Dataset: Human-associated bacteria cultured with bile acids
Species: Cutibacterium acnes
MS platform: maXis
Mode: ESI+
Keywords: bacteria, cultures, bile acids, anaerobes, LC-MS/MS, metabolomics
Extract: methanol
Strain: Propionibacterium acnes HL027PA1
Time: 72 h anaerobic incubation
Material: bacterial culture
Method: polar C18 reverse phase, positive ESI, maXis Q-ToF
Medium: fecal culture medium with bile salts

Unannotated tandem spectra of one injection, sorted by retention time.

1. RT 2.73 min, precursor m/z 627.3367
peakList = [(625.0429,325),(624.0355,999),(521.2623,174),(502.2754,141),(218.1353,162),(217.1341,254),(213.1624,348),(185.1632,317),(136.0760,207),(132.1011,148)]

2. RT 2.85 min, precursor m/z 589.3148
peakList = [(300.1922,445),(245.1308,203),(244.1280,999),(217.1304,321),(201.1230,716),(173.1276,768),(147.0747,269),(136.0744,230),(120.0790,194),(86.0956,238)]

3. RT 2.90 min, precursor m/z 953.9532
peakList = [(953.9643,839),(925.4340,901),(924.4360,937),(923.4081,999),(877.4131,505),(825.4356,598),(492.2556,515),(429.2338,664),(428.1400,803),(147.0761,427)]

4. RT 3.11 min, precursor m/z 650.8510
peakList = [(609.3409,114),(594.3182,209),(399.2003,137),(365.2191,229),(337.2236,251),(300.1888,414),(231.1139,150),(230.1125,999),(213.0872,108),(201.1222,329)]

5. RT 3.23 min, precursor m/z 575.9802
peakList = [(399.2069,244),(365.2191,260),(299.1335,293),(245.1302,348),(244.1277,999),(212.1057,212),(201.1252,277),(174.1341,193),(173.1297,421),(147.0746,431)]

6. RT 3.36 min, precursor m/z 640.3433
peakList = [(601.3078,101),(526.2473,96),(496.1711,107),(464.2812,117),(421.1807,114),(292.1246,204),(275.1000,196),(181.0951,391),(147.0430,135),(136.0739,999)]

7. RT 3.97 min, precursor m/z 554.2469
peakList = [(554.2463,999),(538.2797,21),(537.2487,40),(536.2316,139),(511.2159,19),(388.9438,20),(379.2606,20),(378.8400,28),(272.1944,18),(249.1970,19)]

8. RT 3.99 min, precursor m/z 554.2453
peakList = [(554.2440,999),(537.2210,24),(536.2341,168),(518.2262,25),(500.2151,37),(332.8961,26),(228.1391,41),(220.9337,24),(129.1045,25),(84.0793,23)]

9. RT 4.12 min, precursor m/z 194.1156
peakList = [(194.1162,133),(179.0192,77),(168.0861,111),(152.0661,105),(136.0468,234),(135.0450,999),(116.9343,101),(108.0522,70),(107.0477,608),(77.0394,85)]

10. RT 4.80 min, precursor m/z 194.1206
peakList = [(168.9214,119),(161.9532,87),(154.9632,92),(150.9562,117),(135.0437,774),(122.0594,98),(108.0495,158),(107.0496,999),(90.0413,133),(81.0349,85)]

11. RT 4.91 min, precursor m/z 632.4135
peakList = [(483.2555,90),(466.2621,64),(465.2520,274),(447.2424,261),(431.2779,232),(374.2740,53),(373.2711,196),(356.2671,301),(355.2633,999),(337.2510,60)]

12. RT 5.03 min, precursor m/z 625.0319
peakList = [(623.0325,198),(622.0294,999),(540.0062,143),(477.9893,56)]
